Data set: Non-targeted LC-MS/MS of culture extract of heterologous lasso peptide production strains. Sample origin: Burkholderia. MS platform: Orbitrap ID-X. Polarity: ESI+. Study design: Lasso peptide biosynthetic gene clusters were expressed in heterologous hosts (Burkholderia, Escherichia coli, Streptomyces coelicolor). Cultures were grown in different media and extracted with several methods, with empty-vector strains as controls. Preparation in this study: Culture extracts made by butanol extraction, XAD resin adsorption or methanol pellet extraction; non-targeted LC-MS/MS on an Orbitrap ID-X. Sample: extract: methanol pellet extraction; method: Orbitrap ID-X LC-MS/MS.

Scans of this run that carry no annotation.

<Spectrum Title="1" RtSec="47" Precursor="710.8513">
<mz>122.926 186.915 202.890 218.864 254.904 270.879 286.853 302.827 322.893 338.867 344.833 354.788 354.841 360.806 370.816 376.781 382.791 400.801 406.857 412.819 416.773 422.831 428.796 438.806 444.770 450.778 466.754 474.845 490.818 496.783 506.793 512.759 534.743 554.743 558.809 580.746</mz>
<relInt>10 2 12 13 10 77 82 10 8 83 7 5 100 28 17 14 4 3 12 3 2 19 18 5 14 3 5 10 20 5 6 9 4 5 5 4</relInt>
</Spectrum>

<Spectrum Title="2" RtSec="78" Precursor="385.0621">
<mz>86.096 122.072 144.053 287.095</mz>
<relInt>32 11 100 7</relInt>
</Spectrum>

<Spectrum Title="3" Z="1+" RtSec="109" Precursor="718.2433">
<mz>85.988 111.045 210.169 214.074 270.104 313.110 331.121 370.126 370.426 388.143 512.545 598.311 718.244</mz>
<relInt>4 3 3 5 6 20 100 3 4 11 4 4 5</relInt>
</Spectrum>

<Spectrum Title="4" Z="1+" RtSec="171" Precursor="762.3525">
<mz>86.096 117.091 125.072 153.066 167.082 180.889 185.092 187.144 188.861 194.018 213.088 228.100 241.081 252.169 254.114 283.016 328.115 347.355 393.143 411.155 468.169 476.178 477.397 494.190 512.201 530.212 625.287</mz>
<relInt>6 4 3 5 18 4 17 9 4 4 5 8 10 6 18 6 16 5 15 14 11 10 6 100 62 7 28</relInt>
</Spectrum>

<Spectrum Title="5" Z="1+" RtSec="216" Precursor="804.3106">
<mz>160.930 163.852 247.179 331.264 359.022 484.149 540.135 670.212 698.208 804.319</mz>
<relInt>7 7 9 9 9 11 10 9 15 100</relInt>
</Spectrum>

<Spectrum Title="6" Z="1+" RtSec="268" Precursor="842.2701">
<mz>138.054 189.176 258.984 290.246 318.207 362.012 434.033</mz>
<relInt>7 8 10 8 13 100 31</relInt>
</Spectrum>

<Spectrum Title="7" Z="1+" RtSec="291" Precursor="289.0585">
<mz>81.045 84.961 103.032 113.017 122.072 123.080 136.023 145.189 154.045 167.995 172.193 193.784 256.079 289.060</mz>
<relInt>75 3 3 5 100 34 37 3 86 6 3 3 5 7</relInt>
</Spectrum>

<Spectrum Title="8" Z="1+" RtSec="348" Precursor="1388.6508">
<mz>136.077 156.018 169.098 208.135 210.151 245.836 249.162 277.157 293.189 307.986 311.200 378.205 406.270 424.286 569.335 587.348 670.388 742.282 823.616 827.943 1131.570</mz>
<relInt>16 4 13 6 30 5 14 8 23 5 100 9 6 46 8 37 30 12 6 6 6</relInt>
</Spectrum>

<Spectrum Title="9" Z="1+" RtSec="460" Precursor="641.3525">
<mz>168.064 191.116 221.856 232.106 233.090 241.198 268.154 279.083 305.185 318.181 331.164 332.195 333.179 335.229 398.207 414.202 418.268 481.244 491.246 499.256 541.265 541.356 641.355</mz>
<relInt>1 1 1 1 3 1 2 1 4 3 7 3 10 1 1 3 5 2 1 2 29 1 100</relInt>
</Spectrum>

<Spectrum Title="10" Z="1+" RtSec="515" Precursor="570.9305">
<mz>88.021 89.059 133.085 316.930 334.940 357.957 371.227</mz>
<relInt>80 6 3 100 13 5 2</relInt>
</Spectrum>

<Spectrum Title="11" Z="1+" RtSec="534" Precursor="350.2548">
<mz>87.062 91.021 93.036 103.057 105.073 107.052 109.031 115.094 117.073 133.104 135.084 143.089 156.121 171.120 344.700</mz>
<relInt>25 12 4 4 37 6 18 78 5 90 19 54 7 100 4</relInt>
</Spectrum>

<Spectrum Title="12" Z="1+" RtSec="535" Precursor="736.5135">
<mz>83.087 90.044 95.087 97.102 109.102 121.102 135.117 213.020 251.240 271.774 309.080 321.054 533.216 563.514 564.518 626.359</mz>
<relInt>11 4 17 6 11 5 4 6 5 5 4 4 4 100 48 4</relInt>
</Spectrum>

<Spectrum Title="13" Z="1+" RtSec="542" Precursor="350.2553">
<mz>62.990 75.100 87.062 91.021 103.057 105.073 107.052 109.031 115.094 117.073 133.104 134.099 135.083 143.089 144.121 156.120 171.120 322.216</mz>
<relInt>3 3 21 15 3 48 8 21 93 8 85 4 23 61 5 7 100 4</relInt>
</Spectrum>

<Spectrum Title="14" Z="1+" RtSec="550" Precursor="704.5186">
<mz>81.071 83.086 89.061 95.087 97.102 108.037 109.102 117.057 123.119 133.088 135.118 140.071 150.905 212.834 503.317 563.514</mz>
<relInt>8 5 31 17 5 3 5 3 4 21 4 4 4 4 6 100</relInt>
</Spectrum>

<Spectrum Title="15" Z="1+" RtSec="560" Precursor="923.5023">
<mz>133.170 240.272 285.245 286.249 354.207 364.193 434.235 452.246 494.256 632.115 805.490 835.496 895.517 923.512</mz>
<relInt>1 2 18 13 5 2 55 50 100 2 2 5 7 5</relInt>
</Spectrum>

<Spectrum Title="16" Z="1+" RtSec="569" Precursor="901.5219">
<mz>98.060 107.085 110.096 128.106 150.091 154.086 159.117 173.095 185.096 208.133 239.143 279.176 314.210 332.221 394.238 411.244 412.249 430.259 454.258 472.270 726.434 795.495 813.504 823.491 841.497 855.507 883.501</mz>
<relInt>5 1 2 2 2 2 1 1 2 3 1 2 3 1 11 1 100 3 2 2 1 3 5 1 12 2 3</relInt>
</Spectrum>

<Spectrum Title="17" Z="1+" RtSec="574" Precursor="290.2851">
<mz>57.070 71.086 94.066 205.051 290.288</mz>
<relInt>10 4 100 4 72</relInt>
</Spectrum>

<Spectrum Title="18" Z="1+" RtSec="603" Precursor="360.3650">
<mz>91.054 192.175 268.300 360.362</mz>
<relInt>100 1 39 57</relInt>
</Spectrum>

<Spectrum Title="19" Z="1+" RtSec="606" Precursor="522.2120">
<mz>167.036 181.052 195.068 209.084 213.941 215.957 223.099 228.941 231.952 233.968 237.115 241.973 246.951 251.957 253.972 269.968 271.983 277.146 279.162 279.964 292.972 293.980 294.990 306.988 307.995 313.009 321.004 322.010 325.275 335.019 349.035 363.051 377.066 391.082 461.159 522.211</mz>
<relInt>3 4 6 6 14 48 3 13 2 1 1 2 2 2 3 7 100 2 4 1 3 3 3 6 2 3 10 2 2 7 2 2 3 3 15 5</relInt>
</Spectrum>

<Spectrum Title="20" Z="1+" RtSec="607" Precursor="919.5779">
<mz>95.085 155.010 216.063 257.248 282.279 294.279 313.274 325.274 405.241 448.282 454.292 466.292</mz>
<relInt>1 1 1 2 1 2 100 31 1 6 7 12</relInt>
</Spectrum>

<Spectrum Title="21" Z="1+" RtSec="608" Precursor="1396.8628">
<mz>155.009 216.062 223.161 251.235 294.279 325.273 405.242 448.281 466.291 769.691</mz>
<relInt>2 2 1 2 7 100 4 26 79 2</relInt>
</Spectrum>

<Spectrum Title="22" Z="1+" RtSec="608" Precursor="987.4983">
<mz>105.027 133.905 215.957 223.003 228.939 240.989 242.944 271.984 293.983 306.987 321.005 325.275 335.020 338.967 351.950 391.086 461.161 522.214 602.182 645.216 865.392 908.434 926.451</mz>
<relInt>3 4 25 5 8 9 5 86 7 9 13 57 13 11 22 9 100 62 29 7 26 14 10</relInt>
</Spectrum>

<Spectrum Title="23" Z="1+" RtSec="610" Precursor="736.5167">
<mz>83.087 89.061 93.071 95.087 97.102 109.103 110.105 111.118 121.102 123.118 127.833 133.087 135.118 149.134 294.750 313.277 325.276 563.514 564.518</mz>
<relInt>13 6 5 28 6 14 3 4 6 4 3 3 7 5 3 4 7 100 92</relInt>
</Spectrum>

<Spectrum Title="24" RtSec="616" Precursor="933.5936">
<mz>95.085 97.926 112.091 122.003 123.905 183.868 230.125 243.258 282.276 308.297 313.274 325.274 339.289 393.241 435.240 436.283 454.294 462.299 465.300 480.307 564.380</mz>
<relInt>2 1 1 1 2 2 2 2 3 4 45 11 100 3 3 9 18 3 2 23 2</relInt>
</Spectrum>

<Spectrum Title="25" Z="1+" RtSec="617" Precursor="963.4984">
<mz>213.940 215.957 228.941 240.988 253.971 258.999 266.749 269.967 271.983 295.924 313.274 320.954 333.939 338.967 351.949 364.933 378.808 510.212 528.227 531.886 590.177 603.161 615.200 633.216 841.387 884.433 902.441 934.724</mz>
<relInt>6 28 3 4 3 6 2 6 100 2 35 3 2 5 15 8 2 94 2 2 14 10 2 5 29 11 5 2</relInt>
</Spectrum>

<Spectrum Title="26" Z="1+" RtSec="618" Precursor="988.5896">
<mz>97.929 98.060 105.001 189.855 263.724 328.773 423.207 490.335 663.590 726.433 805.477 823.493 865.501 883.513</mz>
<relInt>4 5 4 7 9 7 9 8 9 15 13 43 36 100</relInt>
</Spectrum>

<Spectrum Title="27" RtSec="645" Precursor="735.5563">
<mz>83.087 85.102 87.045 88.048 89.061 90.064 91.065 95.080 95.087 97.103 109.103 111.118 121.103 123.119 131.072 133.088 134.091 135.093 135.119 136.095 149.134 175.098 177.115 178.119 179.120 221.141 223.147 239.241 251.241 313.280 325.280 548.345 549.348 550.352 563.514 735.566</mz>
<relInt>6 1 13 3 100 24 9 2 11 4 6 1 4 3 3 56 22 9 3 2 2 1 9 5 3 2 2 2 3 3 6 4 13 15 75 7</relInt>
</Spectrum>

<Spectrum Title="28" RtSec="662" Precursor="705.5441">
<mz>81.071 87.045 88.048 89.061 90.064 91.065 117.092 118.018 131.072 132.075 133.088 134.091 135.093 137.071 175.099 177.115 178.118 179.120 221.141 417.264 504.322 505.321 505.392 506.325 564.519 588.856 695.568</mz>
<relInt>2 11 2 100 26 12 3 1 4 1 53 23 11 4 2 9 4 2 3 1 5 16 1 17 10 1 1</relInt>
</Spectrum>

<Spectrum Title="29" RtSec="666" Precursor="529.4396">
<mz>73.065 87.044 89.059 90.063 91.064 92.067 133.085 134.089 135.090 136.093 151.096 177.112 178.115 179.116 180.121 221.137 222.141 223.143 239.148 240.152 241.154 242.157 284.178 285.181 286.184 327.200 328.204 329.206 330.209 330.255</mz>
<relInt>1 3 100 35 16 4 52 28 20 4 1 6 5 3 1 1 1 1 1 2 2 1 2 3 1 4 16 36 28 1</relInt>
</Spectrum>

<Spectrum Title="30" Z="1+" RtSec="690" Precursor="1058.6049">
<mz>143.881 146.918 150.038 191.108 209.119 237.114 258.196 279.818 293.178 329.922 547.151 555.882 596.510 731.412 991.489 1041.590</mz>
<relInt>4 4 4 6 32 100 5 5 53 4 5 5 5 15 6 7</relInt>
</Spectrum>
